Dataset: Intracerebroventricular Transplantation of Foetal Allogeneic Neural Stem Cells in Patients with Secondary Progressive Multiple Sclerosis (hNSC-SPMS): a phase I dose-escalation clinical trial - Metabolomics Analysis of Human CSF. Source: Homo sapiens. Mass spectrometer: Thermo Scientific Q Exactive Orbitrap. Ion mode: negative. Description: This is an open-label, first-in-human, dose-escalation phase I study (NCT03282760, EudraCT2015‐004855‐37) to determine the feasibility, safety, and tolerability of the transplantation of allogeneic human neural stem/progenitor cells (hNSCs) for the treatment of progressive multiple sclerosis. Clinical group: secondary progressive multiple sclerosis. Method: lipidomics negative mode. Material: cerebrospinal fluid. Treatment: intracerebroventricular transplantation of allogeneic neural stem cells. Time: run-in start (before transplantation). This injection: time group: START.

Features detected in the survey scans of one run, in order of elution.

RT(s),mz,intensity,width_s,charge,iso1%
74,182.1008,1.2e4,5,-,-
74,137.0344,9.3e3,6,-,-
74,242.1505,8.9e3,3,-,-
74,196.1337,8.8e3,7,-,-
74,160.0508,1.6e4,9,-,-
75,200.1283,1.3e4,12,-,-
75,214.1890,1.3e4,4,-,-
75,200.7275,1.1e4,7,-,-
75,198.9052,8.2e3,5,-,-
75,223.3786,1.1e5,3,-,-
75,143.0451,7.3e4,5,-,-
75,197.1291,4.3e4,94,-,-
75,285.0266,1.5e4,7,-,-
75,360.0163,1.4e4,7,-,-
75,595.1004,1.3e4,8,-,-
75,244.1557,1.3e4,5,-,-
75,187.1079,1.1e4,5,-,-
76,201.3224,1.6e4,7,-,-
76,214.0979,1.4e4,4,-,-
76,276.1358,1.3e4,7,-,-
76,399.0402,1.3e4,4,-,-
76,170.0927,1.1e4,9,-,-
76,191.1008,1.0e4,4,-,-
76,508.1208,9.2e3,3,-,-
76,140.0706,7.8e4,5,-,-
76,150.0080,6.7e4,11,-,-
76,170.1178,5.3e4,59,-,-
76,270.1464,2.4e4,57,-,-
76,213.1240,2.1e4,9,-,-
76,288.1817,2.0e4,9,-,-
76,184.0095,1.3e4,15,-,-
76,151.0696,1.0e4,5,-,-
76,206.1178,9.6e3,4,-,-
76,241.1196,9.2e3,2,-,-
77,335.9753,2.0e4,19,-,-
77,138.0743,1.2e4,40,-,-
77,229.1561,9.7e3,3,-,-
77,146.9649,7.0e4,10,-,-
77,235.9783,3.0e4,11,-,-
77,374.9920,1.7e4,8,-,-
77,166.0612,1.4e4,10,-,-
77,317.9767,1.4e4,10,-,-
77,182.1176,1.3e4,8,-,-
77,524.1357,1.3e4,9,-,-
77,173.0817,1.3e4,3,-,-
77,200.0926,1.2e4,9,-,-
77,361.0128,1.1e4,4,-,-
77,141.0523,9.2e3,10,-,-
77,208.9501,1.6e4,10,-,-
77,351.0343,1.4e4,4,-,-
77,263.1402,1.3e4,7,-,-
77,197.1171,1.2e4,3,-,-
78,143.9903,1.9e4,2,-,-
78,306.1820,1.8e4,2,-,-
78,195.0772,1.5e4,10,-,-
78,163.0603,1.4e4,14,-,-
78,170.0716,9.6e3,3,-,-
78,169.0974,6.5e4,63,-,-
78,235.1447,2.5e4,30,-,-
78,139.0501,2.0e4,12,-,-
78,282.1827,1.6e4,4,-,-
78,218.0938,1.4e4,3,-,-
78,129.0544,1.1e4,9,-,-
78,218.9585,1.1e4,6,-,-
78,162.0186,9.8e3,1,-,-
78,159.9381,9.1e3,4,-,-
78,169.0859,8.7e3,4,-,-
78,129.0445,7.3e3,2,-,-
78,145.0971,7.0e3,3,-,-
79,171.1382,5.6e4,59,-,-
79,187.0974,2.0e4,17,-,-
79,189.9785,1.3e4,13,-,-
79,296.1611,1.3e4,5,-,-
79,478.2529,1.0e4,3,-,-
79,498.0938,9.9e3,3,-,-
79,154.0610,9.8e3,6,-,-
79,201.0775,9.4e3,2,-,-
79,301.0408,1.7e4,5,-,-
79,165.0852,1.3e4,9,-,-
79,283.0491,1.3e4,6,-,-
79,131.0351,1.0e4,3,-,-
79,238.1198,2.1e4,12,-,-
79,245.1509,1.9e4,10,-,-
79,264.1716,1.7e4,15,-,-
79,462.1414,1.3e4,5,-,-
79,316.0575,1.2e4,4,-,-
79,154.1057,1.1e4,5,-,-
80,149.0709,8.7e4,7,-,-
80,140.0705,7.9e4,4,-,-
80,161.0711,3.4e4,83,-,-
80,199.1333,3.1e4,53,-,-
80,242.1396,1.8e4,11,-,-
80,167.1178,1.5e4,6,-,-
80,134.0599,1.5e4,12,-,-
80,164.0900,1.3e4,4,-,-
80,184.1168,1.3e4,14,-,-
80,142.0497,9.5e3,3,-,-
80,134.8934,6.7e3,5,-,-
80,151.0053,4.5e4,8,-,-
80,255.1962,2.7e4,27,-,-
80,183.0768,2.3e4,67,-,-
80,238.9900,1.9e4,11,-,-
80,341.2078,1.3e4,6,-,-
80,360.0167,1.1e4,3,-,-
80,236.9919,8.6e4,91,-,-
80,222.9331,4.7e4,5,-,-
80,219.0073,2.3e4,31,-,-
80,267.1356,2.0e4,9,-,-
80,159.9746,1.9e4,15,-,-
80,270.2151,1.5e4,3,-,-
80,176.0919,1.4e4,2,-,-
80,148.0868,1.3e4,6,-,-
81,447.1343,4.4e4,6,-,-
81,223.6814,3.9e4,4,-,-
81,174.1127,2.6e4,22,-,-
81,376.9877,2.0e4,12,-,-
81,160.9345,1.9e4,30,-,-
81,305.0313,1.4e4,3,-,-
81,447.0826,1.1e4,15,-,-
81,150.0662,9.5e4,6,-,-
81,497.1674,2.6e4,10,-,-
81,239.1636,2.3e4,6,-,-
81,168.0018,1.7e4,16,-,-
81,191.1182,1.7e4,25,-,-
81,358.0137,1.6e4,6,-,-
81,277.1564,1.4e4,3,-,-
81,174.9537,1.4e4,9,-,-
81,208.0047,1.2e4,3,-,-
81,173.0814,1.2e4,2,-,-
81,175.1332,1.1e4,10,-,-
81,179.1180,1.1e4,8,-,-
81,194.1298,9.1e3,5,-,-
81,169.0860,9.1e3,3,-,-
81,134.0712,9.0e3,5,-,-
81,155.0897,7.6e3,4,-,-
82,137.0708,9.8e4,11,-,-
82,143.0451,8.9e4,39,-,-
82,211.1085,6.2e4,114,-,-
82,182.1008,1.2e4,7,-,-
82,128.0705,9.8e3,9,-,-
82,157.1224,6.0e4,4,-,-
82,248.0794,4.5e4,21,-,-
82,196.0973,2.6e4,25,-,-
82,231.1340,2.2e4,7,-,-
82,202.1077,1.8e4,13,-,-
82,236.1043,1.7e4,13,-,-
82,178.0612,1.4e4,4,-,-
83,218.0061,9.5e4,125,-,-
83,210.1244,3.8e4,63,-,-
83,255.0549,2.8e4,8,-,-
83,228.2050,2.7e4,25,-,-
83,374.9920,2.1e4,7,-,-
83,327.1928,1.7e4,7,-,-
83,176.9593,1.5e4,9,-,-
83,466.1110,1.5e4,4,-,-
83,189.1239,1.4e4,9,-,-
83,185.1285,1.2e4,10,-,-
83,151.0601,1.2e4,5,-,-
83,226.9869,7.5e4,6,-,-
83,377.0580,5.1e4,6,-,-
83,223.1325,2.2e4,9,-,-
83,508.1213,1.4e4,7,-,-
83,154.9461,1.4e4,4,-,-
83,130.0860,1.3e4,6,-,-
83,399.0279,1.3e4,4,-,-
83,136.0393,8.9e3,3,-,-
84,223.1183,5.5e4,16,-,-
84,211.1332,1.8e4,17,-,-
84,195.0773,1.5e4,4,-,-
84,129.0909,9.6e3,5,-,-
84,253.1553,3.5e4,16,-,-
84,235.1200,2.1e4,2,-,-
84,255.1718,1.8e4,22,-,-
84,218.9987,1.7e4,8,-,-
84,478.2524,1.5e4,4,-,-
84,133.0759,1.4e4,13,-,-
84,139.0752,1.3e4,9,-,-
84,138.0742,1.0e4,4,-,-
84,185.0824,8.9e3,2,-,-
84,155.0702,8.4e3,2,-,-
84,150.0662,8.1e4,2,-,-
84,153.1022,7.7e4,3,-,-
84,745.1388,1.9e4,12,-,-
84,189.9785,1.3e4,2,-,-
84,158.1256,1.1e4,3,-,-
85,499.0903,2.3e4,12,-,-
85,171.0191,1.9e4,3,-,-
85,179.9043,1.1e4,10,-,-
85,316.0576,2.1e4,3,-,-
85,351.0345,2.1e4,4,-,-
85,183.1021,1.2e4,20,-,-
85,131.0352,1.2e4,4,-,-
86,238.6770,1.1e5,4,-,-
86,239.4487,8.5e4,6,-,-
86,521.0827,2.7e4,34,-,-
86,282.9948,2.2e4,6,-,-
86,595.1215,1.6e4,4,-,-
86,381.0712,5.3e4,4,-,-
86,201.0615,2.5e4,36,-,-
86,241.1558,2.3e4,45,-,-
86,168.0187,2.1e4,2,-,-
86,126.9999,9.1e3,5,-,-
87,181.0976,7.9e4,129,-,-
87,154.0863,6.8e4,70,-,-
87,177.1025,4.0e4,68,-,-
87,141.0658,2.7e4,66,-,-
87,280.1665,2.2e4,3,-,-
87,383.0679,2.0e4,2,-,-
87,126.0548,1.4e4,21,-,-
87,164.0820,9.3e4,32,-,-
87,153.1023,9.2e4,46,-,-
87,163.0867,8.9e4,22,-,-
87,195.1134,7.9e4,112,-,-
87,167.0817,7.1e4,56,-,-
87,169.0974,6.8e4,55,-,-
87,248.1406,6.0e4,85,-,-
87,153.0660,4.7e4,67,-,-
87,225.1240,4.0e4,4,-,-
87,172.0971,3.7e4,94,-,-
87,186.1128,3.5e4,33,-,-
87,219.1132,3.5e4,2,-,-
87,222.3177,3.1e4,5,-,-
87,344.0387,2.3e4,16,-,-
87,179.1178,1.7e4,4,-,-
87,283.0855,1.0e5,8,-,-
87,150.0662,9.8e4,4,-,-
87,149.0709,8.1e4,8,-,-
87,301.0847,5.6e4,4,-,-
87,211.1447,4.5e4,15,-,-
87,377.9853,3.0e4,20,-,-
87,356.9971,2.7e4,6,-,-
87,169.0608,1.7e4,17,-,-
88,261.0418,1.1e5,5,-,-
88,140.0705,8.2e4,4,-,-
88,206.9962,7.9e4,6,-,-
88,150.9877,4.6e4,5,-,-
88,175.0869,3.7e4,11,-,-
88,284.1619,3.5e4,19,-,-
88,257.1510,3.3e4,11,-,-
88,430.6854,3.1e4,6,-,-
88,168.1134,2.2e4,2,-,-
88,403.0529,2.1e4,8,-,-
88,223.6773,1.0e5,7,-,-
88,335.5707,1.0e5,7,-,-
88,221.0485,7.3e4,6,-,-
88,224.6718,6.3e4,5,-,-
88,180.1021,4.3e4,36,-,-
88,171.1018,4.1e4,97,-,-
88,157.0347,3.8e4,98,-,-
88,205.0977,3.3e4,68,-,-
88,283.0490,2.8e4,5,-,-
88,210.1127,2.6e4,11,-,-
88,422.8503,2.0e4,6,-,-
89,355.9987,7.4e4,6,-,-
89,243.0354,6.1e4,7,-,-
89,299.0513,3.6e4,3,-,-
89,355.0007,3.1e4,7,-,-
89,168.0658,2.6e4,10,-,-
89,156.0656,2.0e4,10,-,-
89,242.0385,6.6e4,6,-,-
89,148.0757,5.5e4,10,-,-
89,395.2438,5.2e4,4,-,-
89,286.1665,5.0e4,7,-,-
89,188.1286,4.0e4,47,-,-
89,165.1024,3.1e4,27,-,-
89,145.0759,2.3e4,7,-,-
89,155.0701,1.5e4,2,-,-
89,184.0095,1.4e4,21,-,-
89,202.9870,5.5e4,64,-,-
89,217.1086,3.0e4,5,-,-
89,154.0499,1.9e4,92,-,-
89,136.0502,1.3e4,4,-,-
90,192.9806,3.2e4,8,-,-
90,159.0139,2.6e4,26,-,-
90,131.0602,2.2e4,6,-,-
90,135.0440,1.1e4,5,-,-
90,343.0372,6.5e4,75,-,-
90,248.0793,3.7e4,4,-,-
90,497.1674,2.6e4,2,-,-
91,161.0446,5.1e4,50,-,-
91,138.0549,3.6e4,11,-,-
91,205.1086,2.3e4,8,-,-
91,196.1085,1.8e4,41,-,-
91,126.0548,1.2e4,19,-,-
91,187.0091,7.7e4,80,-,-
91,140.0704,6.8e4,2,-,-
91,192.0770,2.3e4,8,-,-
91,209.0931,2.3e4,7,-,-
91,199.1083,1.9e4,19,-,-
91,171.0666,1.8e4,4,-,-
91,180.1134,1.7e4,22,-,-
91,159.0666,1.2e4,10,-,-
91,157.0508,1.0e4,7,-,-
92,202.0289,5.9e4,5,-,-
92,191.9831,5.8e4,97,-,-
92,212.1288,4.4e4,43,-,-
92,365.0318,2.6e4,3,-,-
92,160.9345,2.1e4,2,-,-
92,335.9754,2.0e4,11,-,-
92,202.1078,2.0e4,13,-,-
92,194.9813,1.5e4,10,-,-
92,177.9676,1.9e4,4,-,-
92,232.1091,1.8e4,27,-,-
92,167.1178,1.3e4,3,-,-
92,146.0812,1.2e4,12,-,-
93,150.0662,7.8e4,3,-,-
93,182.0816,4.8e4,66,-,-
93,264.1353,1.7e4,15,-,-
93,176.9594,9.3e3,7,-,-
93,208.9499,2.0e4,27,-,-
93,158.1257,1.3e4,2,-,-
93,128.0340,9.1e3,5,-,-
94,261.1357,1.8e4,13,-,-
94,225.1496,1.1e4,4,-,-
94,235.1093,1.0e4,4,-,-
94,260.1408,2.5e4,16,-,-
94,203.0931,2.0e4,32,-,-
94,250.1195,1.9e4,40,-,-
94,228.9658,1.4e4,5,-,-
94,129.0545,1.1e4,8,-,-
94,301.1671,1.1e4,6,-,-
94,198.0763,1.0e4,3,-,-
94,155.0703,9.6e3,7,-,-
94,226.1560,9.1e3,2,-,-
94,228.1237,2.4e4,17,-,-
94,144.0556,1.5e4,4,-,-
94,237.1359,1.3e4,9,-,-
94,140.0818,1.2e4,28,-,-
94,142.0498,1.2e4,5,-,-
94,168.0018,1.2e4,27,-,-
94,166.0613,1.0e4,6,-,-
94,214.1890,9.0e3,6,-,-
95,265.1556,1.8e4,26,-,-
95,237.9926,1.3e4,19,-,-
95,200.0822,1.0e4,17,-,-
95,135.0440,9.7e3,4,-,-
95,240.1608,9.5e3,6,-,-
95,253.1198,8.7e3,3,-,-
95,204.1233,8.3e3,5,-,-
95,393.9629,1.5e4,13,-,-
95,179.0930,1.5e4,26,-,-
95,179.0558,1.1e4,6,-,-
96,163.0868,6.1e4,40,-,-
96,351.0347,7.8e3,4,-,-
96,224.1476,7.1e3,2,-,-
96,226.0066,6.6e4,14,-,-
96,187.0869,1.6e4,18,-,-
96,226.1080,1.2e4,10,-,-
96,277.1562,1.2e4,24,-,-
96,247.1201,1.0e4,7,-,-
96,229.1560,9.2e3,5,-,-
96,232.1555,8.5e3,4,-,-
96,227.0039,4.5e4,13,-,-
96,425.0536,2.3e4,5,-,-
96,287.1518,1.3e4,11,-,-
96,466.1117,1.1e4,7,-,-
96,185.0815,1.1e4,8,-,-
96,197.1540,9.7e3,3,-,-
96,284.9912,9.1e3,4,-,-
96,182.1009,8.3e3,8,-,-
97,269.0133,1.1e4,24,-,-
97,377.0220,1.0e4,3,-,-
97,295.1664,9.6e3,3,-,-
97,175.1332,8.2e3,3,-,-
97,222.6792,7.6e4,2,-,-
97,201.3220,1.2e4,4,-,-
97,236.1043,1.2e4,20,-,-
97,214.0981,1.0e4,6,-,-
97,159.1016,9.6e3,3,-,-
97,427.0500,9.6e3,6,-,-
98,259.1196,1.7e4,8,-,-
98,307.1917,4.1e4,4,1,30
98,317.9767,1.6e4,31,-,-
98,178.0613,7.5e3,4,-,-
99,286.0652,1.6e4,8,-,-
99,276.1715,1.3e4,6,-,-
99,284.0305,1.3e4,12,-,-
99,169.0161,1.0e4,5,-,-
99,324.1932,9.9e3,4,-,-
99,240.1355,9.6e3,6,-,-
99,229.1439,9.5e3,5,-,-
99,187.1080,9.0e3,4,-,-
99,151.0694,7.9e3,4,-,-
100,248.0797,1.5e4,2,-,-
100,238.1198,1.3e4,14,-,-
100,441.0179,1.1e4,5,-,-
100,184.1083,1.1e4,19,-,-
100,171.0767,9.4e3,20,-,-
100,243.1351,8.9e3,2,-,-
100,309.1746,6.1e4,5,-,-
100,310.1778,2.2e4,12,-,-
100,169.0860,1.3e4,26,-,-
100,383.0685,1.3e4,3,-,-
100,241.1193,1.2e4,16,-,-
100,197.1540,1.1e4,3,-,-
100,169.0609,1.1e4,3,-,-
100,152.9671,1.1e4,10,-,-
100,303.0223,8.5e3,4,-,-
100,173.0243,5.2e4,4,-,-
100,313.6571,4.5e4,2,-,-
